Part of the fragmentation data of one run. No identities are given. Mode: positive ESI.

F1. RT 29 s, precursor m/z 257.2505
strong (>30%): 257.2472
medium (5-30%): 71.0847 85.1009 89.0603 97.1020 103.0755 139.1104 149.1329
weak (<5%): 83.0847 113.1339 117.0907 148.1137 153.1293 164.1495 177.1509 197.1538 202.1837 221.1872 223.1663 239.1981 241.1441 241.2141

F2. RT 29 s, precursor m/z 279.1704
strong (>30%): 149.0238 205.0870
medium (5-30%): 206.0911 219.0570 247.2407 277.2155
weak (<5%): 150.0265 234.9579 277.1750

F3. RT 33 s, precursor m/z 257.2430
strong (>30%): 69.0701 71.0855 85.1005 89.0597 97.1037 115.1104 139.1109 238.2241 255.2357
medium (5-30%): 83.0885 95.0834 103.0760 109.1029 131.1043 163.1473 179.0662 181.1572 199.1545 205.1811 207.1740 213.0042 220.1981

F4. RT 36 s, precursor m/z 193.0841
strong (>30%): 71.0484 115.0981 116.0019 135.0448 135.1053 149.0644 150.9906 193.0811
medium (5-30%): 71.0877 96.0894 133.9673 135.8754 145.0168 149.0122 149.1318 151.9308 164.9780 170.9617 176.9768 177.0327 191.0013

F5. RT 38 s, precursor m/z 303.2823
strong (>30%): 301.1419
medium (5-30%): 287.2186 300.9202
weak (<5%): 237.1827 239.2538 287.1476 287.1884 301.0129 301.0754 301.2220

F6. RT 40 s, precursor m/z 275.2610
strong (>30%): 89.0592 129.0511 142.9379 148.9846 153.1249 158.0967 179.0685 197.1159 203.0330 209.9908 231.0140 231.1840 232.9257 236.9616 239.0876 249.0013 255.1135 257.2923 272.9547 273.1680 273.1998 273.2213

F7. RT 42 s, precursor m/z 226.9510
strong (>30%): 90.9762
medium (5-30%): 84.0900 99.0751 103.0557 125.1403 141.0932 149.1331 153.0436 157.0838 158.9624 161.9687 163.9414 167.0686 167.1091 169.0804 176.9910 200.1302 206.9496 209.0192 224.0832 225.1274 225.2214

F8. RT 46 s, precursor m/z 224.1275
strong (>30%): 222.1139 224.1264
medium (5-30%): 113.0610 131.0018 141.0894 142.9991 145.0093 149.0121 178.1275 179.0661 187.0630 189.1364 189.1853 191.1046 192.1872 194.1245 203.2514 209.1768 212.1385 214.9785 222.0579 222.1458

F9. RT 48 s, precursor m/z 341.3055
strong (>30%): 341.3057
medium (5-30%): 327.2008
weak (<5%): 107.9676 117.0162 142.9384 163.0727 167.0234 209.1365 243.1568 253.2526 267.2695 280.0125 283.2643 298.9333 317.2205 320.1021 323.1286 327.2406 330.2576 332.2660 339.1150 339.2517

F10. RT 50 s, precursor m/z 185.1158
strong (>30%): 185.1146
medium (5-30%): 71.0853 83.0501 95.0108 97.9693 109.0653 109.0989 113.0592 114.9569 115.9641 116.9518 121.1033 125.0613 127.9734 132.9675 143.9665 145.9322 151.1107 155.0332 157.9806 165.9902 181.9499

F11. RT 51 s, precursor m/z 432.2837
strong (>30%): 140.0663 301.1410 415.2545 432.2795
medium (5-30%): 147.0034 157.0818 238.1071 311.1475 350.2139 352.8925 352.9888 353.2820 354.2630 359.8413 373.1407 388.2561 389.1888 391.3408 396.2281 399.9045 412.9129 416.2318

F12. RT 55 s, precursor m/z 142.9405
strong (>30%): 84.9611 97.0993 103.9566 113.9656
medium (5-30%): 56.9503 84.0795 88.9317 97.0643 97.9701 97.9935 98.9703 100.9654 102.9703 104.0074 104.0314 115.9803 122.0238 124.0151 127.0779 127.9767 131.9754 140.9551

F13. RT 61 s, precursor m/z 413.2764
strong (>30%): 157.0831 175.0273 265.9679 281.0772 307.2477 321.0614 345.7206 345.8694 346.9701 352.9912 353.2664 357.2302 365.7686 379.0892 390.1816 393.8944 395.4094 397.4129 411.0881 411.2005 411.2224 411.2483

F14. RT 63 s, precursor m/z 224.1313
strong (>30%): 222.1116 224.1283
medium (5-30%): 71.0866 90.9462 95.0840 97.1025 107.0842 109.1026 121.1002 133.1042 135.0460 149.1442 165.0514 177.0063 177.9858 180.9772 185.9223 206.0142 206.1472 207.0616 208.0248 216.9676

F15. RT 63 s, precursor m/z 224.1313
strong (>30%): 77.0385 90.0471 91.0544 118.0408
medium (5-30%): 67.0535 70.9578 81.0693 92.0612 95.0508 105.0455 107.0478 116.9707 118.9961 136.0560 143.0280 151.0237 171.0140 176.9781 178.9700 190.9900 193.0745 209.0084

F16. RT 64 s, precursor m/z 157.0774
strong (>30%): 106.9920 125.0039 128.9501
medium (5-30%): 69.0692 83.0476 85.0637 88.9538 89.9401 90.9748 96.9703 113.0584 113.9637 114.0560 114.9716 116.9768 117.9361 135.9451 139.0753 139.1118 140.0732 146.9650 153.9560

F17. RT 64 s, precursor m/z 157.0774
strong (>30%): 72.9370
medium (5-30%): 60.9879 63.9987 69.9362 71.9337 77.0397 90.9488 101.9624

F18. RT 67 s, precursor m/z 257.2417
strong (>30%): 71.0843 82.0707 85.1006 89.0603 97.0660 97.1020 101.0677 103.0750 109.0987 117.0904 125.0975 139.1150 140.0657 141.1254 161.0000 167.1445 181.1256 181.1573 219.2140 227.2072 237.2200 238.1863

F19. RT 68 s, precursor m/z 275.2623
strong (>30%): 102.1222 149.0235 153.0540 184.9960 191.0672 208.8806 215.1298 232.9600 235.0438 239.2287 247.0852 249.1173 249.8777 256.8925 257.2468 258.2775 258.9375 259.1885 259.2059 269.9220 271.8891 273.0917

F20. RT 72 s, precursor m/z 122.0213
strong (>30%): 78.0338 97.9939 105.0324 106.0282 113.9626 122.0198
medium (5-30%): 81.0783 104.0090

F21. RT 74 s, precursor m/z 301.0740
strong (>30%): 97.1028 301.0760
medium (5-30%): 80.9486 121.0997 125.1334 129.0586 159.1068 167.0431 169.1259 222.9174 253.1815 258.2521 265.2139 268.1984 280.8660 281.2111 283.2561 285.2430 298.9173 299.1717 299.1931 299.2599

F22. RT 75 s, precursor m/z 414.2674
strong (>30%): 414.2727
medium (5-30%): 129.0491 140.0665 279.1873 299.1631 302.1389 337.9045 354.2689 357.2116 358.9733 367.0150 371.1906 371.2460 376.2464 389.9078 390.2316 391.2052 394.9597 395.9208 398.1959 412.1001 412.1478

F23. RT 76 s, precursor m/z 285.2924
strong (>30%): 84.0872 89.0592 90.9758 123.1184 135.1169 157.0818 157.1222 177.1591 178.1691 181.1584 195.1793 225.2234 227.2022 252.1527 263.9061 265.2545 267.2594 269.2122 272.1884 273.2043 283.1859 283.2972

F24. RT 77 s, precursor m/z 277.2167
strong (>30%): 149.0234
medium (5-30%): 150.0234 205.0871 219.0544
weak (<5%): 69.0700 80.9472 107.9669 141.0683 167.0471 206.0884 215.0716 217.9558 219.0352 220.9335 234.0617 237.1213 238.1155 247.1297 252.8674 252.8952 257.2491 275.2596

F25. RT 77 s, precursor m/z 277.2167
strong (>30%): 149.0239 201.0446
medium (5-30%): 56.9638 65.0385 77.0374 79.0611 80.9918 91.0554 93.0323 98.0398 109.0206 111.0415 118.0775 121.0273 122.0377 125.0258 150.0272 158.9302 162.9201 174.0562 201.0692 219.0565

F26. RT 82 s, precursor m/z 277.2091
strong (>30%): 121.0284 149.0220
medium (5-30%): 65.0405 67.0569 93.0340 93.0723 101.9518 108.0204 111.0029 111.0464 112.0475 119.0083 127.0060 129.0723 131.0848 143.0343 173.0514 188.9746 194.9098 201.0437 219.0566 230.9805

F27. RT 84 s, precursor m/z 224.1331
strong (>30%): 131.0015 222.1095
medium (5-30%): 69.0732 71.0851 83.0472 90.9761 107.0879 119.0481 124.1163 137.0977 163.1351 175.1122 178.1197 181.9226 181.9979 182.9823 183.9225 189.1261 189.1635 205.1929 205.8108 206.0897

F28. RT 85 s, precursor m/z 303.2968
strong (>30%): 301.1416
medium (5-30%): 301.0767
weak (<5%): 209.0659 223.0647 224.0975 242.2530 258.9207 269.0905 280.8698 280.9038 291.0749 298.8823

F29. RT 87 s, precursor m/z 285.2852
strong (>30%): 67.0556 71.0487 71.0846 83.0209 90.9774 131.1127 136.1317 149.1326 171.1336 177.1478 195.0986 195.1721 215.2068 216.9308 226.0884 247.2378 257.8982 266.2509 268.0135 269.2610 271.2556 283.2721

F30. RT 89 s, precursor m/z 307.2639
strong (>30%): 305.2455
medium (5-30%): 77.0591 113.0712 174.9860 184.0711 227.0432 240.8922 251.9631 265.0213 265.2215 272.8814 273.1075 273.1836 281.8371 282.9179 285.1914 286.9302 290.8928 300.8762 305.1732 305.2115 307.2605

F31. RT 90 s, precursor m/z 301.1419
strong (>30%): 301.1407
medium (5-30%): 280.8661
weak (<5%): 101.0980 167.9232 185.2072 203.1810 220.9517 226.0214 227.0352 227.0627 231.2003 235.2422 239.1122 243.1669 258.2505 267.2381 278.8687 281.1446 281.2478 285.2667 287.2236 299.2895

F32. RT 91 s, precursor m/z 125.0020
strong (>30%): 84.9594
medium (5-30%): 73.9438 82.0775 85.9645 93.0554 98.9546 99.0033 107.0597 109.0656

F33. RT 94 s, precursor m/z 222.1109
strong (>30%): 222.1136
medium (5-30%): 90.9781 149.0410 163.0456 164.1045 167.1052 178.1205 179.1051 183.1054 195.1527 205.9302
weak (<5%): 84.9634 133.0661 140.0714 142.8964 149.0222 164.9275 179.0262 188.0981 193.0056 195.1209 196.9722

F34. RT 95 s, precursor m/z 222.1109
strong (>30%): 77.0383 89.0382 90.0455 107.0499
medium (5-30%): 56.9725 66.0500 75.0218 78.0495 79.0540 80.0669 84.9594 91.0556 95.0493 96.9388 103.0552 106.0586 118.0428 119.0504 119.0886 120.0794 122.0355 123.0406

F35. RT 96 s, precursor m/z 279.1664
strong (>30%): 149.0235 205.0875
medium (5-30%): 83.0206 90.9754 112.0355 123.1265 143.9947 150.0270 151.0295 167.0315 190.0719 198.9901 206.0893 219.0430 219.0963 220.9334 237.1130 237.1245 238.9248 263.2385 277.1759 277.2206

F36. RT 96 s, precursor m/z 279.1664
strong (>30%): 149.0232
medium (5-30%): 65.0414 77.0385 121.0291 129.0708 137.1048 150.0286 172.0419 173.0530 201.0461 219.0545 227.8979
weak (<5%): 93.0285 111.0467 122.0317 123.0791 142.8969 173.1215 195.9715 202.0481 234.9503 256.9004

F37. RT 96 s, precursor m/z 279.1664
strong (>30%): 65.0418 121.0313 149.0247
medium (5-30%): 72.9313 73.9453 77.0381 80.0270 92.0569 93.0341 95.0170 107.0035 108.0356 109.0810 116.9446 122.0340 125.0119 129.0710 149.0431 150.0351 163.0050 170.0252 186.9521

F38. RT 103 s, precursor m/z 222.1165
strong (>30%): 77.0390 89.0393 90.0460
medium (5-30%): 60.9858 64.0245 65.0368 66.0464 68.9972 70.9804 71.9513 81.0319 90.9022 91.0533 101.9486 103.0547 105.0328 107.0527 114.9599 122.0369 151.0338 152.0629 178.9655

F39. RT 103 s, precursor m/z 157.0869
strong (>30%): 106.9920 157.0848
medium (5-30%): 60.0454 64.9783 83.0491 83.0854 89.0591 90.9769 113.0579 116.9764 117.9364 125.0037 126.9547 128.9495 133.9580 134.9866 135.9456 135.9930 146.9603
weak (<5%): 96.0471 97.0066 107.9507

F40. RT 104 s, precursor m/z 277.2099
strong (>30%): 149.0242 205.0869
medium (5-30%): 95.0850 129.0525 150.0175 161.0235 167.0328 200.1529 217.0392 219.0022 221.0443 223.1270 235.1024 235.1318 237.0601 237.1072 247.9753 251.0853 251.7217 261.0616 261.1850 263.2307

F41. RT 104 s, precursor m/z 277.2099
strong (>30%): 121.0290 149.0238
medium (5-30%): 74.9363 77.0389 81.0699 100.9528 102.0112 102.9443 105.0521 107.0875 114.9441 117.0708 121.0486 123.0019 142.0724 157.1035 169.0056 174.0579 180.8913 190.8824 195.1394 201.0506

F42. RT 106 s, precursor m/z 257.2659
strong (>30%): 85.1017 89.0604 103.0742 131.1049 146.1246
medium (5-30%): 71.0863 73.0755 81.0692 99.1150 109.1010 117.0902 123.1138 159.0964 162.0552 183.9072 205.1797 214.9109 220.2131 222.2320 234.9776 237.1858 240.1551

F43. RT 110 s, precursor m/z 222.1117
strong (>30%): 222.1133
medium (5-30%): 175.0274 178.1232 197.9720 220.0523
weak (<5%): 90.9769 109.0657 111.0433 120.0561 122.1026 135.1177 161.0982 165.0576 177.0594 179.1283 180.9491 181.9306 183.9372 193.0614 205.1564 207.0293 220.1039

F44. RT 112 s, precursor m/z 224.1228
strong (>30%): 222.1114
medium (5-30%): 81.0680 90.9767 93.0692 113.9851 115.0404 119.0483 146.9945 151.1028 158.9621 159.0387 159.9716 161.0115 182.9440 184.9489 193.1212 200.9599 207.1476 210.1512 213.0139 222.1348 222.1980

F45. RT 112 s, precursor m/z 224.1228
strong (>30%): 77.0400 91.0537
medium (5-30%): 65.0380 77.0523 81.0449 81.0697 90.0463 94.0724 102.0438 103.0562 104.9068 106.0482 107.0505 118.0723 122.0389 123.0156 135.0469 153.0689 160.9994 163.0722 165.9656 186.9351

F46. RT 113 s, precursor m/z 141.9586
strong (>30%): 84.9604 96.9731 97.9676 113.9657 127.0101
medium (5-30%): 59.0606 69.0318 74.9762 81.0345 81.0722 82.0648 95.0849 99.0873 100.9897 115.9797 120.0301 123.0098 123.0787 124.9604 126.9707 128.9515 136.9597

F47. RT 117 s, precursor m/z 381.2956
strong (>30%): 381.2972
medium (5-30%): 90.9777 129.0604 163.9070 217.1965 282.9751 285.0248 288.1998 289.9788 301.1442 319.2235 321.0593 331.2127 331.2401 341.1951 343.2104 354.8905 357.2083 359.2129 364.0656 377.1541 379.1920

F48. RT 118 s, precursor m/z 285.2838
strong (>30%): 285.2799
medium (5-30%): 71.0849 137.1446 201.1733 215.2032 245.0039 247.0440 247.2419 265.2498
weak (<5%): 83.0201 85.1029 99.1177 103.0850 165.1632 173.1069 193.9978 219.1932 229.2137 233.2086 271.2280 273.2055 283.0487

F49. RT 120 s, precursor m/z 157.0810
strong (>30%): 70.9425 72.9368
medium (5-30%): 55.9344 64.0105 72.9866 87.9251

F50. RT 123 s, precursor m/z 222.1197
strong (>30%): 93.0683 95.0494 107.0896 109.1004 118.9733 123.0474 133.9267 165.0638 177.0061 178.1207 178.1434 179.0722 183.1376 193.0858 195.1235 204.1143 205.1591 206.9516 211.0773
medium (5-30%): 149.0396 205.0719 205.1243

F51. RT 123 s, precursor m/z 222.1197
strong (>30%): 90.0460 91.0544 107.0498
medium (5-30%): 61.0429 65.0384 78.0524 79.0524 80.0363 84.9610 89.0388 92.0570 93.0715 96.0445 103.0560 119.0422 120.0543 122.0354 135.0512 176.9827 184.9531 190.9995 209.0121

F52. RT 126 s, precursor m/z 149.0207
strong (>30%): 149.0236
medium (5-30%): 72.0806 81.0737 84.9589 89.0601 105.0586 108.0598 108.9824 116.9836 118.9491 121.1021 122.0192 130.0094 130.9571 131.0106 132.0051
weak (<5%): 88.9902 104.9285 116.9696 118.9687 132.9665 133.0091

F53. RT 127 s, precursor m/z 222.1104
strong (>30%): 222.1127
medium (5-30%): 163.0341 164.9203 178.1229 204.1249
weak (<5%): 84.9591 109.0988 115.0366 125.1328 128.9512 133.9729 135.9612 157.0958 165.0538 176.0523 177.0586 178.8890 179.1256 183.9238 198.9653 204.1802 207.1579

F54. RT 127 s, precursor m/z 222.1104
strong (>30%): 89.0379 90.0459
medium (5-30%): 56.9674 70.9761 72.0446 77.0389 79.0534 81.0321 84.9595 89.0544 91.0521 92.0553 95.0483 101.9510 106.0521 107.0492 118.0413 121.0335 122.0357 134.9399 164.0679 176.0734

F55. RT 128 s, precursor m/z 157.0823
strong (>30%): 106.9928 116.9764 128.9524 157.0834
medium (5-30%): 88.9671 89.0606 95.0868 109.0042 115.9639 125.0011 125.0137 130.0218 132.9800 135.0253 135.9438 139.1149 139.9619 142.0838 144.9588 146.9606 148.0809 152.9981

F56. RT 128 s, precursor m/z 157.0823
strong (>30%): 71.9290 72.9376
medium (5-30%): 55.9344 90.9476 97.0092

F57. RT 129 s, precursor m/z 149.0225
strong (>30%): 130.0079 132.0035 149.0241
medium (5-30%): 80.9945 88.0129 97.0067 100.9555 104.0120 112.9491 122.0196 124.0332 128.0188 131.0167 144.9458 147.0925
weak (<5%): 130.0605 131.0292

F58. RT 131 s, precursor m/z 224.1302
strong (>30%): 77.0383 90.0468 91.0533
medium (5-30%): 63.0212 67.9349 68.9444 72.9627 78.0476 80.0575 89.0363 92.0596 107.0493 120.0580 122.9920 126.8946 127.0549 136.9299 151.0221 153.0023 174.9946 178.9232
weak (<5%): 57.9339

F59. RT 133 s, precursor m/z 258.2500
strong (>30%): 71.0860 85.1023 103.0756 117.0900 132.1077 141.1003 143.1130 145.1225 159.1394 224.1684 245.1757 258.2528
medium (5-30%): 83.0425 83.0850 91.0557 104.0806 111.1175 173.1535 184.9890 231.0719 233.2111 234.0496

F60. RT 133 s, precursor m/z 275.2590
strong (>30%): 83.0226 142.9432 146.1058 193.9843 202.1457 207.0225 217.0483 217.0932 233.0448 235.2077 240.2048 244.8832 252.8690 253.8700 255.1937 257.2516 259.0447 259.8905 259.9691 260.1883 273.1036 273.2192

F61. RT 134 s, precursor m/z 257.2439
strong (>30%): 71.0849 83.0490 85.0999 87.0855 89.0586 97.1006 103.0756 111.0809 117.0916 119.0137 125.1316 131.1119 153.1286 167.1408 198.1565 227.1083 234.0840 236.8714 237.1830 237.2207 241.1795 241.2171

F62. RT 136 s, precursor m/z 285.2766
strong (>30%): 285.2792
medium (5-30%): 89.0602 229.2162 283.1430
weak (<5%): 71.0865 97.0635 97.1009 103.0761 120.0548 125.0947 137.1406 157.0832 161.1310 193.9930 226.0677 241.0353 245.0237 259.9622 265.2531 266.9319 267.9274 283.2569

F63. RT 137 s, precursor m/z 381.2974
strong (>30%): 381.2993
medium (5-30%): 109.1025 129.0524 169.1274 251.0568 255.1243 256.2386 261.0639 275.0875 285.8686 294.0017 309.1091 313.2018 317.9120 319.2579 323.2604 330.0713 331.1708 331.2122 367.2366 377.2376 379.2853

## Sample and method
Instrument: impact
Method: RP UPLC C18, Bruker impact II qTOF
Run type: blank
Data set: qTOF data for P. camemberti grown with E. coli or P. psychrophila
Keywords: cheese, fungi
